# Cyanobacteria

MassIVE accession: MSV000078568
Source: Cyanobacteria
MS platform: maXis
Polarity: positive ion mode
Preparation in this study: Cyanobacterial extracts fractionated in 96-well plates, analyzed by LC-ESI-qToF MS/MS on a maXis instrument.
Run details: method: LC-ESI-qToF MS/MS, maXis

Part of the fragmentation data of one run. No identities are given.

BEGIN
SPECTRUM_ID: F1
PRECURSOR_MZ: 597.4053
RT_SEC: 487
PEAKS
160.7972|73.6
225.1185|88.3
226.9556|100.0
231.0635|60.3
236.1309|67.7
243.8971|54.4
246.0763|57.4
291.0421|55.9
294.9421|54.4
303.9751|61.8
312.8486|53.0
318.2148|82.3
347.1574|79.4
363.1362|53.0
366.0241|58.8
393.3232|66.2
394.8680|51.5
416.8529|64.7
424.7933|51.5
460.8561|53.0
487.2153|64.7
495.5796|54.4
496.8696|55.9
501.4805|61.8
505.3831|55.9
528.8421|58.8
534.7992|61.8
543.1896|69.1
END

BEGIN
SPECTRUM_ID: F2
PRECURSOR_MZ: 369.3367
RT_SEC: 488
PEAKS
90.9862|2.7
214.9173|5.4
241.0492|5.0
256.9053|3.6
258.2755|2.7
270.3332|3.5
270.8701|3.3
271.1060|3.1
279.1802|2.7
282.9973|3.4
327.2281|100.0
327.3571|3.5
328.0597|4.0
328.2325|21.8
328.2904|3.4
329.2296|5.2
329.2755|2.9
331.1959|2.9
337.0197|3.4
345.2382|26.8
346.2458|9.8
347.2418|3.7
367.2397|2.9
END

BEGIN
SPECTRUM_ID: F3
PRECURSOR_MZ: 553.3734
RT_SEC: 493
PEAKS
132.9870|66.7
158.9631|62.5
173.0159|48.6
227.1211|48.6
231.0641|66.7
234.0451|58.4
246.0813|76.4
248.0646|58.4
271.2672|68.1
278.0714|48.6
293.1171|50.0
293.2432|68.1
317.1550|51.4
333.1772|54.2
343.1422|54.2
418.8891|51.4
420.8740|61.1
432.2882|56.9
442.1964|63.9
469.9418|50.0
481.2955|55.6
486.8617|50.0
510.1919|54.2
511.8789|66.7
550.6142|58.4
551.1140|100.0
END

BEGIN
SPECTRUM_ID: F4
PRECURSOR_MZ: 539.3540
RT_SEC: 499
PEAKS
209.0592|47.0
228.1482|47.0
232.9588|53.0
235.1327|100.0
236.1286|51.8
243.1401|53.0
265.9737|53.0
268.9419|50.6
317.1375|53.0
327.1998|51.8
377.2081|55.5
404.8177|47.0
406.9587|60.2
411.0963|47.0
468.8254|55.5
469.8170|62.7
471.1292|48.2
473.9932|47.0
505.1745|51.8
509.2756|57.9
516.2471|50.6
517.2016|56.7
530.2818|48.2
531.1071|50.6
536.0396|48.2
536.5484|63.9
536.6128|56.7
537.3228|59.1
END

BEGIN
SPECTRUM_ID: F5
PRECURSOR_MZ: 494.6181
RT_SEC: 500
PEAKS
100.0716|50.6
141.0557|49.4
158.9631|66.2
191.9712|51.8
226.9455|100.0
238.8856|57.8
242.2834|80.7
270.3273|42.1
288.9137|65.1
294.9359|47.0
412.1538|48.2
415.7332|47.0
419.0631|69.8
423.2043|47.0
424.4908|49.4
424.8928|44.6
427.3000|48.2
430.9279|42.1
433.2445|53.0
442.1837|51.8
475.0419|45.8
491.2353|53.0
492.5418|84.3
END

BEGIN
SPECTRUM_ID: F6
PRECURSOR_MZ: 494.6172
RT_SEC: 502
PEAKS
113.0745|26.8
131.0364|29.6
142.9385|38.0
158.9605|30.3
171.1153|35.9
185.0800|35.9
189.0840|25.3
195.0996|24.6
226.9500|68.3
235.1262|28.2
242.2934|40.1
270.3369|35.2
288.9204|100.0
289.9262|33.8
292.9091|47.2
315.2898|34.5
351.1920|25.3
356.9114|54.2
405.1615|29.6
406.1757|26.8
424.8925|38.0
428.3783|28.9
428.8192|29.6
429.7964|24.6
442.2337|35.9
455.2135|31.7
470.1744|28.2
492.5415|33.8
END

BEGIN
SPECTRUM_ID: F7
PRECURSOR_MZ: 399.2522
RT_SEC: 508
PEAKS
108.0688|63.8
130.1586|68.1
156.1387|100.0
157.1416|53.6
163.0717|65.2
165.1623|69.6
186.0560|53.6
210.0932|63.8
243.0685|69.6
249.8606|56.5
257.8956|81.1
262.9247|60.9
271.1032|53.6
279.8529|65.2
286.3051|56.5
287.1476|72.4
303.8890|52.2
307.8672|57.9
337.6528|53.6
338.3113|71.0
351.1250|71.0
360.1886|53.6
381.2265|53.6
384.3219|63.8
396.4566|57.9
396.7534|55.1
397.1851|60.9
397.2332|55.1
END

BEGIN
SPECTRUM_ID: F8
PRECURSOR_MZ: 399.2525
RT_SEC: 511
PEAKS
156.1362|100.0
END

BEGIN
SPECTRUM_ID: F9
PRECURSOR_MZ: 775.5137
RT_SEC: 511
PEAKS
399.2114|100.0
400.2127|24.3
401.2076|12.2
402.2094|1.9
END

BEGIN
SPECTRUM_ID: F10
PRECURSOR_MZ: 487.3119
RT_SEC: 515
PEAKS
116.0550|41.2
169.0805|34.5
172.1207|48.5
226.9475|100.0
232.1239|40.4
240.0928|29.4
252.7631|30.1
288.9141|94.8
294.9388|35.3
299.0927|36.0
300.2709|43.4
314.1600|31.6
329.0378|40.4
367.1450|30.1
367.2442|33.1
367.8394|35.3
378.8599|38.2
397.8374|33.8
418.8856|29.4
420.8655|32.3
435.2183|34.5
443.1926|40.4
444.1819|29.4
447.1396|32.3
455.2348|61.0
456.2841|36.8
471.7898|29.4
485.3760|33.1
END

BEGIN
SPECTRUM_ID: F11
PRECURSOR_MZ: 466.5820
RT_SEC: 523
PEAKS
156.1679|59.7
215.2624|80.6
226.9474|58.2
233.1534|56.7
243.2891|55.2
243.9445|58.2
262.9541|70.1
287.8464|85.1
295.7913|58.2
326.9011|65.7
329.2797|53.7
330.9197|77.6
332.9160|55.2
351.8455|55.2
354.3805|49.3
357.2039|80.6
362.9174|64.2
386.1779|61.2
396.2189|77.6
399.2179|100.0
402.1474|58.2
413.7962|76.1
427.2799|64.2
437.1749|76.1
439.2679|56.7
447.4055|58.2
464.2898|62.7
END

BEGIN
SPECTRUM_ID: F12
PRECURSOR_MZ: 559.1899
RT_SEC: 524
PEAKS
135.0490|45.5
157.0595|45.5
220.9359|50.0
225.1043|50.0
226.9534|48.9
288.9228|100.0
292.2525|43.4
331.1680|54.5
352.9065|48.9
354.8982|47.8
362.9136|56.6
373.0957|43.4
391.6725|61.1
394.8732|46.7
399.2114|55.6
424.8996|48.9
436.7689|52.2
437.2015|48.9
452.2764|47.8
461.1652|43.4
491.1671|57.8
493.1121|47.8
506.7368|54.5
511.3301|42.2
518.3247|66.7
523.7942|46.7
528.6287|43.4
539.9587|57.8
END

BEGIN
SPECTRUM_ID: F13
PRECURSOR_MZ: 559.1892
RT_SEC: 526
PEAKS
200.9637|28.9
216.9198|37.6
220.9311|30.2
226.9490|71.8
277.1492|29.5
287.0967|32.9
288.9194|100.0
301.2111|83.2
302.2094|51.7
350.1446|34.2
353.8971|26.2
355.1149|27.5
392.7989|30.2
424.8960|43.0
426.9088|29.5
427.3036|28.9
465.2461|29.5
476.8605|26.2
487.9189|29.5
499.1529|26.8
515.0981|28.2
525.3221|29.5
538.2617|27.5
545.5071|32.2
555.8420|32.9
556.3395|29.5
556.3723|28.9
557.3413|51.7
END

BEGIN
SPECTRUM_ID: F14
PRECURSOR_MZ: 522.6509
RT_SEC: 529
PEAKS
113.1314|51.3
133.1037|55.1
193.0780|64.1
226.9436|55.1
236.0758|67.9
250.8866|61.5
281.9102|50.0
287.1267|70.5
413.2565|64.1
452.3595|52.6
461.1209|52.6
462.1343|50.0
463.1274|47.4
464.5118|66.7
466.5385|47.4
470.3677|80.8
474.2646|60.2
482.9766|48.7
495.1498|48.7
510.2400|47.4
519.2205|51.3
519.3302|50.0
519.8292|65.4
520.2338|67.9
520.3093|78.2
520.3865|50.0
520.4319|50.0
520.5814|100.0
END

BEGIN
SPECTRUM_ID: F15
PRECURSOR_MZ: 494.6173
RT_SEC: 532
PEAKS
185.1290|16.6
220.9321|18.6
222.9716|21.9
226.9486|100.0
242.2804|20.6
243.2923|16.2
256.2304|17.4
283.1824|17.0
288.9257|61.5
297.1929|22.3
325.3091|15.4
350.9055|20.6
352.9814|18.2
381.2932|22.3
395.3599|15.4
424.1675|19.0
427.1607|16.2
428.8694|19.4
448.1425|16.2
449.0614|19.4
451.0753|17.8
457.2249|17.8
460.2683|16.2
463.7589|20.6
468.2742|17.8
469.7611|25.5
471.7992|15.4
491.2976|30.8
END

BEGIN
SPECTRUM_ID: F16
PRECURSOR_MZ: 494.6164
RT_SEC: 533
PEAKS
158.9608|23.1
185.1344|27.8
210.1109|24.9
220.9258|23.1
226.9506|68.1
232.2001|25.5
242.2795|24.9
260.0096|30.8
261.2466|22.5
270.3146|22.5
288.9202|100.0
290.9210|22.5
305.1535|24.9
317.2121|27.2
337.2073|23.7
350.8608|32.0
356.9080|23.1
383.9987|26.1
425.2830|26.1
431.4739|23.1
449.3229|26.6
459.8030|30.2
460.2896|24.3
481.8157|30.2
482.8384|23.7
492.1493|29.0
492.8648|33.1
493.0990|23.1
END

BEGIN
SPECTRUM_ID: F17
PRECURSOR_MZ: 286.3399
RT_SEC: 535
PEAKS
53.0124|2.1
110.0914|2.9
111.1149|2.6
141.1595|2.7
144.0958|2.8
149.0482|3.0
154.1275|2.3
173.0916|2.2
178.1632|2.1
186.1237|2.3
192.9760|3.2
193.9088|2.2
200.8311|2.1
205.2119|3.7
206.9319|2.8
211.7897|2.3
214.2120|2.4
216.9236|2.3
218.7565|2.1
220.9324|6.8
225.2472|2.9
239.2761|3.3
253.2187|2.1
255.2559|2.6
256.9023|2.3
261.8929|2.3
268.2958|2.6
284.2940|100.0
END

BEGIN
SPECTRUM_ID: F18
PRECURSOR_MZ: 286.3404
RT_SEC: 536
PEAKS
44.9573|3.4
111.1171|3.4
126.9141|5.5
135.1180|3.4
144.0949|3.5
149.0120|3.9
151.1012|4.4
153.9202|3.3
155.1795|4.1
159.0886|3.7
160.1320|3.7
181.1322|3.2
184.8798|3.5
189.1687|3.4
214.0172|3.3
214.9644|3.7
220.9327|3.9
221.1445|3.4
229.8887|3.5
237.8839|3.4
256.9027|4.2
261.1852|3.9
263.8906|3.4
267.1822|3.9
269.0363|3.9
283.2993|3.4
284.1172|4.6
284.2939|100.0
END

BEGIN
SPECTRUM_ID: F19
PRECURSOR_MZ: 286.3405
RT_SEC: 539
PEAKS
77.9406|23.4
170.9122|27.4
174.9028|21.3
197.1898|20.3
197.9898|23.4
202.9717|25.4
208.1503|18.8
211.2050|22.8
219.0950|22.8
220.9331|65.0
233.8734|18.3
238.9436|19.3
241.2224|19.8
243.8941|21.8
249.0493|21.8
253.8238|20.8
262.9276|18.3
268.2975|65.0
270.9292|20.3
284.2925|100.0
284.3300|15.7
END

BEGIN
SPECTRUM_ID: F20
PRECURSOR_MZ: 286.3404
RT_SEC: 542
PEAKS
107.0555|19.9
158.8775|17.5
162.1781|16.7
167.1835|16.7
194.0251|15.5
220.1419|18.3
220.9326|31.3
247.1747|15.0
261.9732|15.9
264.0032|23.6
266.2554|16.3
268.2642|13.8
268.2931|25.6
268.9640|15.9
283.9489|18.3
284.1569|16.3
284.2940|100.0
284.3268|17.5
END

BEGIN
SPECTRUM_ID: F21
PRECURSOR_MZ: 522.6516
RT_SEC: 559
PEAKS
177.1212|62.6
184.8886|57.8
200.9501|50.6
205.1043|55.4
214.1572|75.9
226.9524|55.4
243.1774|51.8
252.8774|54.2
270.3145|68.7
292.9095|67.5
320.8616|67.5
381.2970|56.6
385.2233|82.0
388.8586|50.6
389.2265|56.6
399.2075|59.0
404.0773|65.0
414.9427|53.0
416.7080|71.1
416.7649|66.3
441.3601|73.5
447.9992|51.8
453.2970|53.0
468.6833|68.7
481.0689|62.6
504.5888|55.4
520.5912|100.0
520.7925|54.2
END

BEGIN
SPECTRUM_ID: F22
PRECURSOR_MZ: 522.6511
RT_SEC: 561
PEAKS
123.1184|46.8
158.9632|44.9
162.8663|33.9
173.1603|41.3
184.8843|39.4
206.9613|41.3
226.9535|38.5
243.9355|34.9
249.2105|37.6
252.8777|59.6
256.2625|37.6
270.3104|70.6
320.8612|36.7
381.3014|42.2
385.1895|34.9
388.8551|45.8
404.8983|50.5
404.9264|53.2
411.8720|37.6
414.4771|44.0
429.2862|36.7
430.9123|50.5
440.4413|41.3
443.1226|41.3
485.7865|34.9
516.4377|41.3
519.3453|41.3
520.5772|100.0
END

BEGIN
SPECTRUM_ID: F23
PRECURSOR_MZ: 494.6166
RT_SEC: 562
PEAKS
204.1735|27.3
226.9496|100.0
226.9805|27.9
242.2842|48.1
243.2893|34.4
270.3075|26.6
270.3278|45.4
279.0417|31.8
288.9194|66.9
333.1196|35.1
338.1766|26.0
351.0772|27.9
356.9173|59.7
363.7826|29.9
381.2956|55.8
385.2375|28.6
386.2486|27.3
408.3855|26.0
424.2906|35.7
425.2586|26.6
427.9263|26.6
474.0976|28.6
479.9176|30.5
491.1876|31.2
492.0657|28.6
492.2026|31.2
492.3306|26.6
492.5489|47.4
END

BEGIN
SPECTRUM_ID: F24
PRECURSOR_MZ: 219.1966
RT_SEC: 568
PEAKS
94.9661|40.7
109.0623|41.9
121.0357|51.1
122.0545|54.7
156.9470|48.9
176.9037|59.3
177.1367|65.1
188.1246|54.7
196.9217|43.0
203.1408|100.0
217.1041|95.3
END

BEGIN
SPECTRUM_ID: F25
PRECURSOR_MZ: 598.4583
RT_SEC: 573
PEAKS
128.9536|61.7
153.0746|43.6
156.1455|46.8
173.1182|44.7
226.9512|90.5
235.1356|51.1
237.1127|61.7
238.9012|50.0
239.1751|46.8
243.1712|43.6
254.3003|47.9
277.1366|43.6
294.9396|46.8
339.2825|53.2
348.7949|49.0
388.8458|47.9
399.2466|42.6
430.9153|63.8
466.5358|44.7
479.2548|49.0
502.5037|79.8
569.9750|54.3
571.2729|47.9
587.4008|54.3
595.3528|56.4
595.9245|100.0
596.4337|92.6
596.9363|59.6
END

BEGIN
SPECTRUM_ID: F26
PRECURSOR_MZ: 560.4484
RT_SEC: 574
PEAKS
104.9475|59.0
148.9368|73.8
156.0834|73.8
167.0991|77.0
198.9464|100.0
220.9376|67.2
226.8155|59.0
251.9162|70.5
288.9144|72.1
306.1172|72.1
326.1945|67.2
356.8918|59.0
362.9212|68.8
419.3283|63.9
430.9118|73.8
449.2680|65.6
452.2722|63.9
479.0805|62.3
512.3612|57.4
524.3729|72.1
525.3713|65.6
549.2612|67.2
558.3152|47.5
END

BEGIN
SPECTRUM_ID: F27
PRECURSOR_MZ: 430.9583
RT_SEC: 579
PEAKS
75.0980|4.5
90.9771|6.1
95.0478|6.4
131.0891|7.6
158.9640|14.3
184.8881|5.4
218.1099|4.9
222.2767|5.2
226.9520|100.0
252.8774|5.8
273.2180|4.9
294.9361|5.6
305.3587|8.1
311.2872|5.6
318.8695|5.5
338.0739|5.1
362.9206|6.0
387.7987|5.4
388.8576|5.4
394.2210|7.0
405.1462|6.3
415.2509|5.0
428.3090|5.0
428.3584|5.2
428.9847|6.0
429.2062|7.6
429.2516|33.9
429.3143|9.2
END

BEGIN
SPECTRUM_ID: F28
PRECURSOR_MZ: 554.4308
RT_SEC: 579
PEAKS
158.9633|77.1
173.1496|47.3
226.9455|62.2
235.9085|54.1
255.1579|70.3
284.9097|47.3
419.2347|74.4
443.5202|50.0
461.8286|40.6
502.8692|58.1
543.3956|58.1
551.6510|100.0
551.8950|94.7
552.4150|59.5
552.7182|47.3
552.8179|62.2
END

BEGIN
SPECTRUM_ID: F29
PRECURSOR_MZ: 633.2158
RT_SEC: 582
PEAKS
54.9660|11.9
90.9750|11.2
107.0784|14.8
158.9618|39.2
176.0842|14.3
226.9488|51.1
309.6647|11.4
338.0698|12.5
362.9258|100.0
372.0922|13.8
385.2354|13.0
394.8806|10.6
420.8820|11.7
424.8967|18.2
430.9127|63.6
464.1912|11.2
465.7790|13.2
480.5097|10.9
497.3543|13.5
498.8970|37.1
512.3516|13.2
566.1465|11.9
566.9897|13.8
598.3908|19.7
598.8965|13.8
628.9689|11.4
630.6704|13.2
631.4363|23.1
END

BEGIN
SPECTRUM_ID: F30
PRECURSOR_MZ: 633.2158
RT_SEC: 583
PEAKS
158.9651|58.0
214.0585|15.6
226.9516|90.6
227.9564|22.2
233.1870|17.1
272.2061|17.5
294.9375|31.5
356.9261|16.3
362.9260|98.4
364.8533|15.6
430.9132|100.0
431.9144|16.7
449.1421|16.7
458.3495|16.3
474.1846|17.9
484.9535|16.0
498.8947|37.4
560.7344|17.1
579.4796|22.6
589.0909|15.6
594.3028|16.3
598.8885|16.0
604.3458|20.6
618.2657|18.7
623.0800|25.3
624.8597|16.0
629.5978|17.9
631.4294|28.0
END

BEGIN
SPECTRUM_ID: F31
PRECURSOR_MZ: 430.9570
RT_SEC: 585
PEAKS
144.0020|6.3
158.9608|11.8
160.9622|5.9
175.0328|5.2
184.8858|5.5
226.8521|6.3
226.9518|100.0
227.9603|7.5
228.9612|5.6
251.2003|5.5
252.8748|8.1
264.1179|5.9
268.9818|6.5
294.9316|5.2
311.2931|5.2
314.8495|5.7
316.1893|7.7
320.8580|11.5
327.8093|6.8
362.9265|7.7
376.2281|6.6
388.2976|5.3
388.8546|5.3
394.7635|5.5
428.2260|6.5
428.9363|5.9
429.3142|11.0
429.3734|5.9
END

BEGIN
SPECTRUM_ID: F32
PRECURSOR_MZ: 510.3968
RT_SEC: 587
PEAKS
128.0581|9.6
178.1133|9.4
207.1245|10.4
226.9520|9.2
242.2784|9.9
270.3154|9.6
271.2775|11.8
271.3201|10.1
288.9755|8.9
306.8889|10.1
308.8150|9.9
320.6811|14.2
329.2480|8.9
330.1189|12.3
373.7109|12.3
376.8723|13.7
397.2359|9.4
413.2583|11.6
429.2695|8.4
469.9814|12.0
478.2362|11.1
490.8040|12.3
499.3323|13.7
499.8481|9.9
507.7816|9.9
508.5781|100.0
508.6879|9.2
508.8450|10.4
END

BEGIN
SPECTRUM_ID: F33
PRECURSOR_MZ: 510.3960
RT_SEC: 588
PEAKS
158.9383|5.8
173.1550|5.8
177.1234|8.6
210.1139|6.6
226.9510|5.7
273.1754|5.6
277.0043|5.4
302.0226|6.2
306.8945|9.6
308.9024|6.7
340.8609|4.8
363.2932|6.4
371.1701|5.2
413.2493|5.4
414.2744|5.7
416.2332|4.8
428.1446|5.2
431.9415|4.5
481.2658|6.4
487.7754|5.2
500.3602|5.2
507.5575|6.7
508.2255|4.0
508.5792|100.0
508.6656|4.7
END

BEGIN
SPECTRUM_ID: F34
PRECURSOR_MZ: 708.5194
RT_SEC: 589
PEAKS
111.0397|10.3
119.0909|10.8
173.1340|12.5
216.0897|13.4
216.1418|13.6
218.1403|10.3
226.9542|10.6
238.9014|11.5
294.9502|10.1
351.2041|12.7
419.8465|10.6
450.4545|10.6
466.2397|10.3
493.3128|100.0
493.4662|13.2
494.3200|28.9
495.3233|17.4
519.3253|73.4
519.9985|11.1
520.0847|12.7
520.3291|30.6
563.6314|15.1
648.4373|13.4
700.6335|10.6
705.4709|18.3
705.5463|12.5
705.9376|12.2
706.4833|19.5
END

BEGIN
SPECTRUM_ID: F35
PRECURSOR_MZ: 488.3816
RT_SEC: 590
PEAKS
127.9726|46.6
200.9590|50.0
218.9192|43.2
226.9492|33.0
270.9696|48.9
275.2121|40.9
318.7846|46.6
352.7911|51.1
352.9180|100.0
413.2656|63.6
453.7680|39.8
467.8097|44.3
471.2682|68.2
477.8449|63.6
481.2616|52.3
485.2866|40.9
485.3400|38.7
486.4666|46.6
END

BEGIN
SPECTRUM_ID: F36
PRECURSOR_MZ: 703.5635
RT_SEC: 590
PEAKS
133.9805|11.8
158.9629|35.8
160.0216|12.0
172.1091|10.3
183.0636|10.1
216.1403|100.0
217.0768|9.3
217.1424|30.7
226.9518|23.8
268.9684|11.8
362.9306|13.7
393.9529|9.9
430.9154|41.7
431.9251|10.1
453.1620|8.8
493.3098|38.3
495.5730|8.6
498.9059|14.7
508.6029|10.1
519.3281|32.6
520.1802|8.8
520.3190|9.3
566.9083|15.2
659.9073|9.1
686.4825|14.7
699.4595|8.8
700.0070|13.3
701.4126|12.4
END

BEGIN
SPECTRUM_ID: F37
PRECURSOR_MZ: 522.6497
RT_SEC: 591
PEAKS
111.1257|19.9
156.0636|19.5
166.0820|20.7
177.0657|18.3
252.2070|19.1
254.8816|18.7
268.3159|19.1
269.3078|18.3
270.3123|100.0
308.2311|19.9
318.8542|18.7
320.8604|32.0
324.6671|18.3
367.9699|17.8
385.8810|18.3
388.9088|32.4
413.2660|38.6
475.9410|19.1
477.5096|19.1
488.3305|19.1
488.8267|23.2
489.3381|33.6
489.8248|22.0
490.3411|21.2
502.5036|19.5
518.8100|24.5
520.4295|17.8
520.5781|53.5
END

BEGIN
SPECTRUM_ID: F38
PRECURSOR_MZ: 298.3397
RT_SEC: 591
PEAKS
184.8883|100.0
221.1656|42.2
221.2307|49.5
239.2275|36.7
258.2766|33.9
269.2359|35.8
END

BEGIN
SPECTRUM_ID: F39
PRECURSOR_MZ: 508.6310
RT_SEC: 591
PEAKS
155.0930|29.0
158.9659|22.9
162.9932|20.7
183.2250|25.7
226.9565|21.8
237.9211|21.2
239.0029|21.8
257.2924|24.6
271.1758|22.3
288.9078|22.3
297.8006|21.2
324.3444|20.7
346.7953|20.7
374.8968|24.6
388.8499|20.7
396.9247|22.9
397.2300|22.3
400.2303|25.1
413.2707|100.0
416.2372|27.9
430.1812|21.2
458.0638|26.8
471.3068|26.3
474.8215|22.3
476.0626|26.8
481.2526|21.2
492.5867|21.2
506.5462|24.0
END

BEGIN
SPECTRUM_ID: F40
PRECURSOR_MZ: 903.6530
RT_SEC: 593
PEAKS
155.0781|8.1
158.9599|10.1
200.9474|9.3
226.9480|100.0
255.0564|7.7
288.9214|7.3
356.9071|9.5
378.8956|7.9
424.9000|9.7
430.9115|16.9
465.2088|14.7
494.5647|14.5
566.8904|9.5
592.2587|8.9
615.9911|7.5
628.8422|13.1
634.9186|7.7
690.4041|8.1
702.8527|13.7
735.5834|7.5
770.8609|9.3
824.6390|10.1
825.5276|9.9
830.7882|8.9
831.4423|8.9
853.7287|8.7
885.5390|12.5
901.3414|7.9
END

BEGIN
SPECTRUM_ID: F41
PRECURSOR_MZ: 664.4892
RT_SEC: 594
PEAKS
212.1121|9.9
215.8909|10.4
216.1325|20.3
217.1483|10.4
226.9495|33.7
277.1751|13.8
329.2482|10.2
362.9313|15.1
377.4639|9.9
413.2578|11.0
430.9099|11.7
449.2874|98.3
450.2910|40.0
451.2885|20.7
456.8340|11.5
475.3011|100.0
476.3007|36.7
496.0428|11.2
498.9103|13.6
527.1801|14.0
529.3986|9.9
550.7462|17.7
594.8348|9.9
623.4030|13.6
628.3950|18.6
661.4509|21.2
662.4768|13.6
662.5275|17.7
END

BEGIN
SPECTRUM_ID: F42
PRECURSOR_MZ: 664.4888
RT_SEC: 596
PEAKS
158.9649|8.2
200.1584|6.2
216.1405|6.9
218.1329|4.5
226.9511|7.1
230.2516|5.9
234.1393|4.5
255.1011|4.2
258.1201|4.4
277.1809|9.0
278.1385|4.3
298.1513|4.8
338.1696|4.6
391.8425|4.3
412.4863|4.6
449.2866|100.0
450.2879|28.0
451.2957|6.3
456.8384|4.6
475.3000|52.2
476.3076|12.3
496.0562|4.8
510.3370|4.8
578.5220|4.8
629.3851|4.6
630.4990|4.4
661.3879|6.2
662.4611|5.5
END

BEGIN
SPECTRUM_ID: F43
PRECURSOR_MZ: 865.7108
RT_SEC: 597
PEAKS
158.9640|39.5
226.8609|26.3
226.9524|100.0
252.8810|28.3
272.2588|20.5
307.8962|23.4
320.8644|43.9
322.8770|23.4
343.1431|23.9
362.9231|22.9
385.2172|20.5
414.2661|23.9
424.8981|21.9
430.9194|25.9
444.2213|21.0
446.8887|21.9
465.1107|21.9
479.3402|24.9
480.5484|36.1
495.2677|21.5
544.7150|21.9
565.1307|21.0
592.8089|30.2
659.8157|21.5
690.9698|26.8
728.7925|25.4
732.8181|22.4
817.7736|22.9
END

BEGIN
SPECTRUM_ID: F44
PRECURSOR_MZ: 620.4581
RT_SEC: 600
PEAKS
145.1001|14.6
154.0437|14.1
159.1137|11.9
216.1449|32.0
226.9461|17.6
234.1144|12.7
257.1197|14.9
263.1218|14.9
267.0879|13.6
274.9771|12.5
281.9210|12.2
293.1325|12.7
362.9304|22.2
385.8452|13.8
405.2596|100.0
405.3341|12.2
406.2641|44.7
413.2577|13.0
415.1086|12.7
418.8840|12.2
431.2740|57.2
432.2741|15.2
460.9043|14.1
540.8882|18.2
572.1480|13.3
582.9020|13.0
617.4391|16.5
618.4160|18.7
END

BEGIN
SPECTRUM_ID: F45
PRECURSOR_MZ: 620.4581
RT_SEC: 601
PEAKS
184.8857|8.6
218.1323|8.2
226.9547|14.2
227.1997|8.8
233.0717|9.7
234.1089|11.6
236.1413|8.2
292.1272|9.2
297.0768|10.3
302.9851|10.3
404.2581|8.4
405.2609|100.0
406.2607|33.7
407.2690|9.0
414.2003|9.9
418.8769|9.4
431.2298|8.4
431.2738|87.4
431.3217|15.2
432.2802|38.9
433.2623|8.6
463.0485|8.6
537.9177|9.4
560.3900|11.6
617.4225|11.0
617.9197|10.1
618.4073|13.7
618.4937|10.3
END

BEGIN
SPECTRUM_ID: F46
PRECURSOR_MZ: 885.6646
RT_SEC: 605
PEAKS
135.9884|5.1
158.9592|4.6
193.0803|5.6
226.8024|4.6
226.9519|10.3
242.9250|5.0
341.1574|6.2
343.1713|4.6
362.9166|8.1
370.4204|4.7
410.4634|5.5
411.4589|6.3
413.2648|38.4
415.2684|4.6
433.1366|4.6
476.2920|4.9
491.0501|5.3
494.5663|100.0
495.2993|91.7
495.3798|6.2
495.5707|32.9
496.3026|26.2
496.5722|15.1
497.2991|4.4
536.3404|4.7
746.8805|4.9
815.5264|4.5
882.5861|7.5
END

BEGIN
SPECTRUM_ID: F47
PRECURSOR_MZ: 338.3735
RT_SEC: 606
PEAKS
63.9400|9.4
97.1004|10.2
111.1155|15.1
114.0913|10.7
135.1133|14.2
139.1462|15.6
142.1192|14.7
154.1756|9.8
156.1360|32.9
170.1521|23.6
184.1688|15.4
193.1877|17.1
198.1807|18.9
207.2096|21.1
212.2026|10.5
225.2161|9.8
226.2148|13.6
237.2182|14.2
239.2472|9.6
240.2286|10.9
244.0423|10.2
254.2474|23.3
282.2774|16.4
298.3092|11.4
301.0943|9.4
303.3040|25.4
321.3123|100.0
322.3156|33.8
END

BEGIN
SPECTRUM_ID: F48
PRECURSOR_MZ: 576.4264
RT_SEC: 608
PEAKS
141.0685|10.2
151.0583|12.9
156.1366|11.0
201.8212|10.7
212.1421|14.6
216.1415|18.7
217.1483|11.6
226.9538|17.1
235.1262|23.1
238.1251|11.8
243.1727|11.3
249.1552|10.7
275.1144|13.5
282.3241|10.2
288.9196|11.0
294.9381|11.8
306.8955|11.0
361.2356|100.0
361.8703|10.7
362.2357|33.9
362.9501|16.5
363.2341|11.6
364.2365|11.0
387.2474|53.2
388.2473|21.2
403.2282|14.0
444.8568|12.9
554.7072|12.4
END

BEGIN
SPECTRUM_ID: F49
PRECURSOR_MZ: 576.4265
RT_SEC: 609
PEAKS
158.9622|74.1
171.9538|42.2
211.1004|32.6
226.9520|72.6
236.1031|35.6
290.2377|34.8
306.8872|51.9
308.8860|43.7
321.2007|36.3
361.2344|100.0
362.2366|55.6
374.8900|36.3
376.8908|42.2
387.2528|76.3
388.2517|52.6
392.2985|29.6
414.2737|57.8
439.1558|29.6
440.1607|32.6
444.9041|35.6
494.9213|30.4
505.3088|28.9
540.8425|34.1
555.3884|31.8
567.3651|44.4
573.3233|37.0
573.3948|85.9
574.5731|40.0
END

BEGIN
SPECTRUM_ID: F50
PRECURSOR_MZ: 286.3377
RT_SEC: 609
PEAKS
54.0819|4.2
76.9886|6.3
97.0654|4.0
116.9256|4.9
126.1252|4.0
216.9289|4.8
240.9193|3.9
245.1511|4.3
251.9026|4.3
261.8926|5.1
266.2876|3.6
267.2629|5.8
267.2987|3.9
284.2956|100.0
END

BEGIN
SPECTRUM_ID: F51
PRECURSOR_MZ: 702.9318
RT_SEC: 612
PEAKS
90.8983|8.3
156.8318|7.5
158.9631|33.8
183.9252|7.7
206.1194|9.2
226.9505|59.7
227.9492|8.0
243.2016|7.5
284.8085|7.5
285.8607|8.3
292.9637|7.2
305.1531|7.8
337.3313|9.0
349.2706|7.2
362.9254|38.7
421.2544|8.8
430.9131|100.0
431.9262|18.2
498.9011|24.8
499.1103|9.0
499.9064|11.0
566.8884|14.0
567.8917|12.0
634.8745|17.2
699.3963|7.7
699.5184|7.5
700.5742|8.2
701.4011|9.7
END
